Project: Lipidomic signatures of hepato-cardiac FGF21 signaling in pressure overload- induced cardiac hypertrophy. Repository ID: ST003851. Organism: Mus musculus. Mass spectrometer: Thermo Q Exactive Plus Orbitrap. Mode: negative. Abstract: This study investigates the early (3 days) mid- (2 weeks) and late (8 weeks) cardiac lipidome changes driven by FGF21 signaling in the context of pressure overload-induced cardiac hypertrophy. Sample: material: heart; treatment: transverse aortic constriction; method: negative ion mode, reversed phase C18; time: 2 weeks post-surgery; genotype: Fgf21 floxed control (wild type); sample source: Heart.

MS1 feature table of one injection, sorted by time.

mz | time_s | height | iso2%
212.9971 | 300 | 8.4e4 | -
230.9880 | 300 | 7.7e4 | -
722.4985 | 300 | 7.7e4 | -
795.5190 | 301 | 1.2e5 | -
745.5052 | 301 | 9.1e4 | -
202.9386 | 301 | 8.0e4 | -
973.4756 | 302 | 1.6e5 | -
856.5507 | 302 | 1.5e5 | -
972.4772 | 302 | 9.2e4 | -
368.9994 | 302 | 8.1e4 | -
938.5236 | 303 | 7.4e4 | -
245.0039 | 303 | 7.8e4 | -
230.9880 | 304 | 8.0e4 | -
320.9981 | 304 | 6.6e4 | -
212.9971 | 305 | 1.1e5 | -
186.9977 | 305 | 1.1e5 | -
894.4800 | 305 | 8.2e4 | -
821.5348 | 305 | 7.5e4 | -
804.4981 | 305 | 2.0e5 | -
453.0179 | 305 | 7.1e4 | -
569.0238 | 305 | 6.7e4 | -
365.0045 | 305 | 6.5e4 | -
341.8576 | 306 | 2.7e5 | -
788.5237 | 306 | 7.8e4 | -
507.0278 | 306 | 6.4e4 | -
749.5454 | 307 | 1.8e5 | -
226.9942 | 307 | 1.7e5 | -
772.4936 | 307 | 1.4e5 | -
716.4666 | 307 | 7.9e4 | -
805.5016 | 307 | 1.1e5 | -
243.9133 | 307 | 9.1e4 | -
392.8382 | 307 | 8.8e4 | -
367.0202 | 307 | 6.9e4 | -
207.0041 | 307 | 6.7e4 | -
363.0092 | 307 | 6.7e4 | -
393.0200 | 307 | 6.7e4 | -
343.8531 | 308 | 1.2e5 | -
180.9882 | 308 | 1.1e5 | -
245.0039 | 308 | 7.2e4 | -
287.0124 | 308 | 7.7e4 | -
445.0119 | 308 | 7.4e4 | -
289.0115 | 308 | 6.8e4 | -
629.0247 | 308 | 6.7e4 | -
778.5032 | 309 | 1.0e5 | -
210.9158 | 309 | 7.3e4 | -
303.0073 | 310 | 7.4e4 | -
194.9877 | 311 | 9.2e4 | -
358.8481 | 311 | 8.8e4 | -
301.9557 | 311 | 1.8e5 | -
858.5660 | 311 | 1.4e5 | -
387.0265 | 311 | 1.2e5 | -
997.4751 | 312 | 1.7e5 | 27
314.8607 | 312 | 1.1e5 | -
962.5227 | 313 | 6.9e4 | -
996.4757 | 313 | 9.1e4 | -
786.5084 | 314 | 1.4e5 | 25
736.4828 | 314 | 9.7e4 | -
748.5134 | 314 | 1.2e5 | -
908.5817 | 315 | 2.6e5 | 27
806.4978 | 316 | 2.6e5 | -
230.9878 | 316 | 1.0e5 | -
731.4869 | 316 | 6.6e4 | -
786.5292 | 316 | 6.4e4 | -
916.5711 | 317 | 8.4e4 | -
274.9958 | 317 | 6.5e4 | -
395.0150 | 318 | 7.3e4 | -
229.0088 | 318 | 1.0e5 | -
245.0039 | 319 | 9.5e4 | -
244.9850 | 319 | 6.5e4 | -
832.5139 | 320 | 2.7e5 | -
340.8596 | 320 | 1.7e5 | -
323.0136 | 320 | 1.3e5 | -
373.0106 | 320 | 1.3e5 | -
423.0079 | 320 | 1.0e5 | -
501.0360 | 320 | 1.0e5 | -
399.0097 | 320 | 8.7e4 | -
187.9770 | 321 | 1.4e5 | -
812.5446 | 321 | 1.0e5 | -
511.0398 | 321 | 8.7e4 | -
433.0483 | 321 | 7.2e4 | -
639.0287 | 321 | 7.1e4 | -
375.0086 | 321 | 7.1e4 | -
493.0492 | 321 | 6.7e4 | -
252.9904 | 321 | 6.5e4 | -
525.0554 | 321 | 6.3e4 | -
1025.4930 | 321 | 1.4e5 | -
193.0858 | 321 | 9.5e4 | -
298.9960 | 321 | 8.2e4 | -
557.0251 | 321 | 7.4e4 | -
679.0586 | 321 | 6.7e4 | -
815.5220 | 322 | 1.0e5 | -
201.9397 | 322 | 1.0e5 | -
369.0356 | 322 | 9.9e4 | -
268.9855 | 322 | 8.6e4 | -
505.0113 | 322 | 7.9e4 | -
814.5118 | 322 | 7.7e4 | -
377.0244 | 322 | 7.0e4 | -
707.0523 | 322 | 6.7e4 | -
493.0123 | 322 | 6.7e4 | -
192.9277 | 323 | 2.1e5 | -
942.5480 | 323 | 1.9e5 | -
162.8920 | 323 | 1.8e5 | -
160.8913 | 323 | 1.5e5 | -
405.0169 | 323 | 1.1e5 | -
487.0203 | 323 | 1.0e5 | -
842.5339 | 323 | 9.9e4 | -
547.0211 | 323 | 9.7e4 | -
615.0456 | 323 | 8.2e4 | -
633.0368 | 323 | 7.9e4 | -
537.0176 | 323 | 7.5e4 | -
224.9948 | 323 | 7.4e4 | -
597.0184 | 323 | 7.2e4 | -
173.9248 | 323 | 2.5e5 | -
865.5352 | 323 | 1.3e5 | -
371.0150 | 323 | 1.1e5 | -
353.0244 | 323 | 1.1e5 | -
437.0231 | 323 | 1.0e5 | -
435.0269 | 323 | 8.7e4 | -
215.0129 | 323 | 8.4e4 | -
198.9407 | 323 | 8.4e4 | -
345.0181 | 323 | 8.2e4 | -
297.0166 | 323 | 8.0e4 | -
581.0237 | 323 | 7.4e4 | -
597.0551 | 323 | 6.8e4 | -
689.0618 | 323 | 6.8e4 | -
989.5403 | 324 | 2.5e5 | -
241.0100 | 324 | 1.9e5 | -
763.5125 | 324 | 1.5e5 | -
212.9969 | 324 | 1.4e5 | -
433.0115 | 324 | 1.3e5 | -
928.5107 | 324 | 1.2e5 | -
796.5134 | 324 | 1.1e5 | -
383.0152 | 324 | 1.1e5 | -
267.0062 | 324 | 9.8e4 | -
217.0085 | 324 | 8.9e4 | -
401.0422 | 324 | 8.9e4 | -
385.0114 | 324 | 8.7e4 | -
389.0054 | 324 | 8.2e4 | -
545.0253 | 324 | 8.1e4 | -
427.0211 | 324 | 7.1e4 | -
463.0021 | 324 | 6.9e4 | -
671.0351 | 324 | 6.8e4 | -
279.0063 | 324 | 6.3e4 | -
159.8924 | 325 | 1.4e5 | -
891.5497 | 325 | 1.2e5 | -
483.0449 | 325 | 7.9e4 | -
248.9989 | 325 | 7.8e4 | -
627.0282 | 325 | 7.7e4 | -
491.0338 | 325 | 7.7e4 | -
719.0532 | 325 | 7.3e4 | -
585.0188 | 325 | 6.7e4 | -
471.0079 | 325 | 6.4e4 | -
828.5182 | 325 | 3.1e5 | -
864.5316 | 325 | 2.4e5 | -
908.4221 | 325 | 1.4e5 | -
447.0274 | 325 | 1.3e5 | -
551.0330 | 325 | 8.9e4 | -
257.0050 | 325 | 8.5e4 | -
513.0186 | 325 | 8.1e4 | -
431.0326 | 325 | 7.9e4 | -
417.0171 | 325 | 7.8e4 | -
481.0297 | 325 | 7.2e4 | -
575.0524 | 325 | 7.0e4 | -
335.0336 | 325 | 6.9e4 | -
563.0155 | 325 | 6.6e4 | -
190.8872 | 325 | 6.3e4 | -
988.5373 | 326 | 3.6e5 | -
860.4178 | 326 | 1.0e5 | -
295.0010 | 326 | 8.9e4 | -
249.0154 | 326 | 7.2e4 | -
164.8941 | 326 | 7.2e4 | -
545.0423 | 326 | 7.1e4 | -
635.0530 | 326 | 6.6e4 | -
527.0149 | 326 | 6.3e4 | -
852.5754 | 327 | 1.7e5 | -
212.9967 | 327 | 1.1e5 | -
317.0027 | 327 | 9.0e4 | -
171.0062 | 327 | 7.4e4 | -
161.8927 | 327 | 7.1e4 | -
315.0277 | 327 | 6.9e4 | -
619.0208 | 327 | 6.9e4 | -
499.0204 | 327 | 6.9e4 | -
319.0386 | 327 | 6.8e4 | -
549.0178 | 327 | 6.6e4 | -
553.0498 | 327 | 6.4e4 | -
1022.4910 | 327 | 3.1e5 | -
291.0072 | 327 | 1.6e5 | -
365.0244 | 327 | 1.1e5 | -
509.0240 | 327 | 9.7e4 | -
461.0431 | 327 | 8.0e4 | -
397.0306 | 327 | 7.7e4 | -
525.0185 | 327 | 7.4e4 | -
697.0489 | 327 | 6.5e4 | -
571.0404 | 327 | 6.3e4 | -
909.4209 | 328 | 3.0e5 | 20
152.9955 | 328 | 1.4e5 | -
321.0178 | 328 | 9.3e4 | -
593.0430 | 328 | 8.8e4 | -
449.0234 | 328 | 8.3e4 | -
473.0046 | 328 | 7.7e4 | -
459.0275 | 328 | 7.3e4 | -
547.0579 | 328 | 6.8e4 | -
555.0083 | 328 | 6.7e4 | -
523.0399 | 328 | 6.6e4 | -
563.0331 | 328 | 6.5e4 | -
776.5359 | 329 | 1.9e5 | -
230.9876 | 329 | 9.5e4 | -
185.0019 | 329 | 7.2e4 | -
609.0554 | 329 | 7.0e4 | -
327.0074 | 329 | 7.0e4 | -
555.0458 | 329 | 6.5e4 | -
1004.5174 | 329 | 6.5e4 | -
595.0395 | 329 | 6.3e4 | -
515.0147 | 329 | 9.0e4 | -
815.5246 | 329 | 7.4e4 | -
501.0185 | 329 | 6.4e4 | -
209.0034 | 330 | 1.2e5 | -
214.9929 | 330 | 1.0e5 | -
223.0191 | 330 | 9.9e4 | -
301.0116 | 330 | 8.3e4 | -
577.0315 | 330 | 7.5e4 | -
623.0342 | 330 | 6.9e4 | -
399.0267 | 330 | 6.7e4 | -
531.0267 | 330 | 6.5e4 | -
331.0026 | 331 | 6.7e4 | -
513.0355 | 331 | 6.5e4 | -
345.0183 | 331 | 6.3e4 | -
806.5348 | 331 | 1.5e5 | -
415.0213 | 331 | 1.2e5 | -
265.0105 | 331 | 1.2e5 | -
391.0021 | 331 | 8.6e4 | -
413.0251 | 331 | 8.3e4 | -
182.9863 | 331 | 7.0e4 | -
605.0434 | 331 | 6.9e4 | -
418.9967 | 331 | 6.4e4 | -
341.0041 | 332 | 1.3e5 | -
230.9877 | 332 | 1.0e5 | -
305.0230 | 332 | 1.0e5 | -
403.0211 | 332 | 9.9e4 | -
397.0110 | 333 | 7.9e4 | -
986.4578 | 333 | 7.2e4 | -
222.8836 | 333 | 7.0e4 | -
219.0042 | 333 | 6.3e4 | -
231.9311 | 334 | 1.5e5 | -
332.9983 | 334 | 7.9e4 | -
320.9981 | 335 | 7.2e4 | -
365.0047 | 335 | 7.2e4 | -
363.0093 | 335 | 6.6e4 | -
199.8501 | 336 | 1.4e5 | -
287.9038 | 336 | 1.3e5 | -
301.9558 | 336 | 1.2e5 | -
467.0336 | 336 | 7.3e4 | -
909.5509 | 336 | 1.6e5 | -
198.8634 | 336 | 1.6e5 | -
788.5249 | 336 | 1.1e5 | -
358.9954 | 336 | 9.3e4 | -
819.5183 | 336 | 8.3e4 | -
245.0040 | 336 | 8.3e4 | -
229.8612 | 336 | 7.5e4 | -
221.0035 | 336 | 6.3e4 | -
259.9009 | 337 | 1.1e5 | -
343.8532 | 337 | 1.0e5 | -
298.8655 | 337 | 8.0e4 | -
341.8577 | 338 | 2.8e5 | -
212.9100 | 338 | 2.5e5 | -
215.8452 | 338 | 2.4e5 | -
765.5771 | 338 | 1.9e5 | -
315.0077 | 338 | 7.5e4 | -
816.5194 | 338 | 1.7e5 | 55
212.9971 | 338 | 1.2e5 | -
301.0118 | 338 | 8.5e4 | -
303.0074 | 338 | 7.5e4 | -
367.0038 | 338 | 7.2e4 | -
675.0468 | 338 | 7.0e4 | -
985.4758 | 339 | 1.3e5 | -
332.8271 | 339 | 1.2e5 | -
314.8608 | 339 | 1.0e5 | -
984.4765 | 339 | 7.8e4 | -
559.0213 | 339 | 7.3e4 | -
878.5930 | 340 | 1.2e5 | -
202.8563 | 340 | 8.7e4 | -
710.4775 | 340 | 6.6e4 | -
180.9722 | 340 | 6.4e4 | -
1271.7474 | 340 | 8.2e4 | -
924.5772 | 340 | 7.8e4 | -
230.9880 | 340 | 7.7e4 | -
283.0011 | 341 | 1.2e5 | -
190.9927 | 341 | 7.0e4 | -
665.0431 | 341 | 6.7e4 | -
429.0173 | 341 | 6.6e4 | -
575.0159 | 341 | 6.6e4 | -
832.5505 | 342 | 1.8e5 | -
499.0208 | 342 | 6.7e4 | -
204.9884 | 342 | 9.5e4 | -
230.9875 | 342 | 8.8e4 | -
287.0124 | 342 | 6.7e4 | -
411.0100 | 342 | 6.5e4 | -
1084.3671 | 343 | 1.0e5 | -
224.9978 | 343 | 7.9e4 | -
180.9906 | 343 | 7.2e4 | -
1083.3680 | 343 | 6.7e4 | -
895.5353 | 344 | 1.1e5 | -
495.0286 | 344 | 7.4e4 | -
595.0227 | 344 | 7.0e4 | -
693.0376 | 344 | 6.9e4 | -
431.0160 | 344 | 6.6e4 | -
535.0215 | 344 | 6.6e4 | -
228.9909 | 344 | 6.3e4 | -
925.4081 | 344 | 1.1e5 | -
435.0275 | 344 | 7.5e4 | -
635.0354 | 344 | 6.7e4 | -
523.0223 | 344 | 6.4e4 | -
385.0310 | 344 | 6.4e4 | -
808.5508 | 345 | 2.2e5 | -
559.0407 | 345 | 9.4e4 | -
421.0123 | 345 | 8.4e4 | -
313.0120 | 345 | 7.0e4 | -
641.0444 | 345 | 6.9e4 | -
505.0327 | 345 | 6.7e4 | -
449.0067 | 345 | 6.7e4 | -
731.0363 | 345 | 6.6e4 | -
579.0276 | 346 | 8.9e4 | -
413.0257 | 346 | 8.9e4 | -
623.0539 | 346 | 8.2e4 | -
453.0183 | 346 | 7.8e4 | -
305.0031 | 346 | 6.8e4 | -
593.0069 | 346 | 6.6e4 | -
637.0324 | 346 | 6.6e4 | -
934.4398 | 346 | 3.5e5 | -
920.4393 | 346 | 2.9e5 | 25
854.4953 | 346 | 2.2e5 | -
937.4428 | 346 | 2.1e5 | -
896.5386 | 346 | 8.9e4 | -
393.0198 | 346 | 8.2e4 | -
756.4975 | 346 | 8.2e4 | -
932.3999 | 346 | 7.3e4 | -
527.0152 | 346 | 7.0e4 | -
591.0471 | 346 | 6.8e4 | -
277.0105 | 346 | 6.7e4 | -
267.0097 | 346 | 6.4e4 | -
764.5243 | 347 | 2.1e5 | -
529.0306 | 347 | 9.8e4 | -
245.0040 | 347 | 9.7e4 | -
463.0223 | 347 | 8.7e4 | -
916.4671 | 347 | 7.9e4 | -
271.0011 | 347 | 7.9e4 | -
587.0352 | 347 | 7.6e4 | -
513.0189 | 347 | 7.5e4 | -
812.5454 | 347 | 7.4e4 | -
381.0196 | 347 | 7.2e4 | -
443.0159 | 347 | 6.5e4 | -
884.4401 | 347 | 1.9e5 | -
349.0132 | 347 | 1.1e5 | -
643.0405 | 347 | 1.1e5 | -
527.0346 | 347 | 9.6e4 | -
653.0444 | 347 | 8.4e4 | -
605.0260 | 347 | 8.1e4 | -
353.0046 | 347 | 8.0e4 | -
555.0466 | 347 | 7.9e4 | -
281.0054 | 347 | 7.8e4 | -
513.0361 | 347 | 7.5e4 | -
431.0326 | 347 | 7.4e4 | -
521.0248 | 347 | 7.3e4 | -
569.0239 | 347 | 7.2e4 | -
625.0497 | 347 | 6.9e4 | -
651.0282 | 347 | 6.5e4 | -
585.0193 | 347 | 6.4e4 | -
473.0048 | 347 | 6.4e4 | -
253.0103 | 347 | 6.3e4 | -
451.0389 | 348 | 9.6e4 | -
537.0180 | 348 | 8.1e4 | -
299.0161 | 348 | 7.6e4 | -
475.0220 | 348 | 7.4e4 | -
171.0063 | 348 | 6.9e4 | -
469.0291 | 349 | 1.1e5 | -
431.0159 | 349 | 9.2e4 | -
964.5382 | 349 | 7.6e4 | -
481.0129 | 349 | 6.4e4 | -
744.4978 | 350 | 2.0e5 | -
583.0395 | 350 | 8.6e4 | -
399.0102 | 350 | 7.8e4 | -
351.0455 | 350 | 7.1e4 | -
938.4447 | 350 | 6.3e4 | -
665.0438 | 350 | 6.3e4 | -
465.0178 | 350 | 1.2e5 | -
519.0266 | 350 | 1.0e5 | -
575.0159 | 350 | 7.7e4 | -
503.0155 | 350 | 7.2e4 | -
663.0477 | 350 | 7.1e4 | -
778.5045 | 350 | 6.9e4 | -
591.0278 | 350 | 6.5e4 | -
333.0184 | 351 | 1.2e5 | -
541.0307 | 351 | 7.9e4 | -
517.0308 | 351 | 7.6e4 | -
467.0338 | 351 | 6.9e4 | -
999.4906 | 352 | 1.7e5 | 26
571.0410 | 352 | 6.8e4 | -
659.0356 | 352 | 6.4e4 | -
834.5664 | 352 | 2.7e5 | -
795.5185 | 352 | 1.4e5 | -
